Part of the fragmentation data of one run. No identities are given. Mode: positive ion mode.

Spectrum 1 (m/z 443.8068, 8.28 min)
++++, > 60 % | 233.0681 / 333.1867
+++, 25–60 % | 133.0833 / 144.0766 / 177.1100 / 189.0422 / 196.0895 / 207.0539 / 251.0771 / 277.0911 / 289.1650 / 310.3084 / 321.1228 / 331.1722 / 365.1483 / 421.2573 / 421.7617
++, 5–25 % | 218.0986

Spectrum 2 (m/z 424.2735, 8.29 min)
++++, > 60 % | 424.2705
++, 5–25 % | 207.0507 / 233.0708 / 309.2774 / 385.1764 / 421.2630 / 421.7604
+, ≤ 5 % | 163.0274 / 189.0414 / 205.0862 / 277.0952 / 322.3071 / 333.1918 / 339.2205 / 422.2685 / 422.7652

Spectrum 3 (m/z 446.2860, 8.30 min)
++++, > 60 % | 282.2783
+++, 25–60 % | 446.2851
++, 5–25 % | 283.2817 / 443.3334 / 444.3354
+, ≤ 5 % | 233.0654 / 443.2920

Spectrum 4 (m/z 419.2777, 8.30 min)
++++, > 60 % | 419.2762
++, 5–25 % | 233.0689 / 298.2820
+, ≤ 5 % | 133.0872 / 144.0710 / 155.0714 / 161.0678 / 163.0244 / 171.0659 / 189.0424 / 207.0510 / 251.0806 / 271.1915 / 277.0958 / 293.1335 / 297.2769 / 311.7033 / 315.1625 / 315.2221 / 337.1625 / 377.1670 / 395.1731 / 399.2495 / 399.7507

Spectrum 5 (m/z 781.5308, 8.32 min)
++++, > 60 % | 781.5283

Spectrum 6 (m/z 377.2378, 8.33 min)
++++, > 60 % | 377.2370
+++, 25–60 % | 233.0683
++, 5–25 % | 145.0157 / 161.0641 / 163.0284 / 183.0794 / 189.0426 / 207.0522 / 245.1546 / 251.0792 / 259.0875 / 277.0950 / 321.1233 / 355.2239 / 355.7301 / 365.1476 / 375.2459
+, ≤ 5 % | 174.0698 / 205.0899 / 227.1049 / 234.0690 / 240.1099 / 269.1819 / 289.1899 / 303.1118 / 311.1995 / 331.2070 / 333.2073

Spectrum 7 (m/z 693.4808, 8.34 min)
++++, > 60 % | 693.4794

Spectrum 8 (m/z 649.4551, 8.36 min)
++++, > 60 % | 649.4536
+, ≤ 5 % | 649.3694

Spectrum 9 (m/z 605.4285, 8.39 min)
++++, > 60 % | 605.4272
+, ≤ 5 % | 605.3524 / 605.8818

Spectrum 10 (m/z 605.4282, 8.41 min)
++++, > 60 % | 605.4257
+, ≤ 5 % | 605.3500

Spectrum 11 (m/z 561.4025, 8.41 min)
++++, > 60 % | 561.4001
+, ≤ 5 % | 561.3241 / 561.8343

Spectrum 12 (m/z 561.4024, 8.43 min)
++++, > 60 % | 561.4004

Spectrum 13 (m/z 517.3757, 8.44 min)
++++, > 60 % | 517.3742
+, ≤ 5 % | 517.3005 / 517.7913

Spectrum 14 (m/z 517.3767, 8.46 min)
++++, > 60 % | 517.3740
+, ≤ 5 % | 517.7925

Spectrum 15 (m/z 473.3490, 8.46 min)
++++, > 60 % | 473.3474
+, ≤ 5 % | 473.2852 / 473.7475

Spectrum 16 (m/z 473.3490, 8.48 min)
++++, > 60 % | 473.3461
+, ≤ 5 % | 473.7488

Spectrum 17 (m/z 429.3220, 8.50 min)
++++, > 60 % | 429.3206
+, ≤ 5 % | 429.7036

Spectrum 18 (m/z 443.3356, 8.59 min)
++++, > 60 % | 443.3336
++, 5–25 % | 174.0928 / 202.0859 / 309.2787
+, ≤ 5 % | 151.0948 / 310.2816 / 441.3229

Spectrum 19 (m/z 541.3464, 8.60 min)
++++, > 60 % | 541.3456
++, 5–25 % | 177.1114 / 340.3175
+, ≤ 5 % | 133.0853 / 144.0743 / 166.0897 / 341.3234 / 375.1968 / 471.2282 / 473.3445 / 538.3310 / 538.8429 / 539.3423

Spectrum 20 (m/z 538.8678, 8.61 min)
++++, > 60 % | 340.3205 / 471.2346
+++, 25–60 % | 144.0747 / 177.1077 / 283.2617 / 289.1584 / 333.1896 / 341.3227 / 472.2375

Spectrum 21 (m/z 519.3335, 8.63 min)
++++, > 60 % | 517.3716 / 519.3322
+, ≤ 5 % | 133.0842 / 144.0757 / 177.1127 / 289.1634

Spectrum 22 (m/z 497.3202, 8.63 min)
++++, > 60 % | 497.3199
+, ≤ 5 % | 133.0857 / 144.0778 / 166.0916 / 177.1100 / 188.1021 / 233.0697 / 289.1601 / 333.1854 / 443.2989 / 463.2521 / 481.2584 / 494.3171 / 494.8129 / 495.3217

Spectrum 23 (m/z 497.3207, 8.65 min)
++++, > 60 % | 497.3194
+, ≤ 5 % | 133.0871 / 144.0773 / 166.0924 / 177.1087 / 233.0743 / 277.0960 / 289.1621 / 333.1881 / 375.2029 / 377.2159 / 419.2211 / 494.3078 / 494.8116 / 495.3145

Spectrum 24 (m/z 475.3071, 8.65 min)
++++, > 60 % | 473.3454 / 475.3059
+, ≤ 5 % | 133.0882 / 177.1104 / 333.1868 / 472.2427 / 472.2976 / 472.7986 / 473.2371

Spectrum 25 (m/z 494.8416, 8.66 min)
++++, > 60 % | 413.3210
++, 5–25 % | 124.0787 / 133.0825 / 144.0755 / 166.0897 / 177.1112 / 289.1596 / 333.1854 / 371.2390 / 377.2082 / 414.3282 / 463.2472 / 481.2550

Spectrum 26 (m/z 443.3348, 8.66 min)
++++, > 60 % | 309.2781 / 443.3346
++, 5–25 % | 310.2817
+, ≤ 5 % | 311.2812

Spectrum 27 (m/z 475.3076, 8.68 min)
++++, > 60 % | 473.3447 / 475.3051
+, ≤ 5 % | 133.0870 / 144.0744 / 177.1122 / 311.2951 / 312.3036 / 333.1825 / 472.3015 / 473.2339

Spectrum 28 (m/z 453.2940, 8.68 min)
++++, > 60 % | 453.2923
+, ≤ 5 % | 177.1133 / 233.0639 / 289.1594 / 333.1903 / 369.2900 / 375.1913 / 377.2151 / 450.2846 / 450.7810

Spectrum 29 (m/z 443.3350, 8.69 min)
++++, > 60 % | 443.3334
+++, 25–60 % | 309.2769
++, 5–25 % | 310.2813
+, ≤ 5 % | 133.0862 / 166.0896 / 177.1128 / 199.0176 / 221.1373 / 289.1597 / 296.3342 / 311.2815 / 377.2141 / 378.2117

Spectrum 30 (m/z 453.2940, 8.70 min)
++++, > 60 % | 453.2917
++, 5–25 % | 450.7856
+, ≤ 5 % | 133.0862 / 166.0912 / 289.1646 / 377.2098 / 437.2303 / 450.2808 / 451.2880

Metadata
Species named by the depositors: Homo sapiens
Mass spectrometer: maXis
This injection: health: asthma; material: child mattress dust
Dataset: Mattress Dust
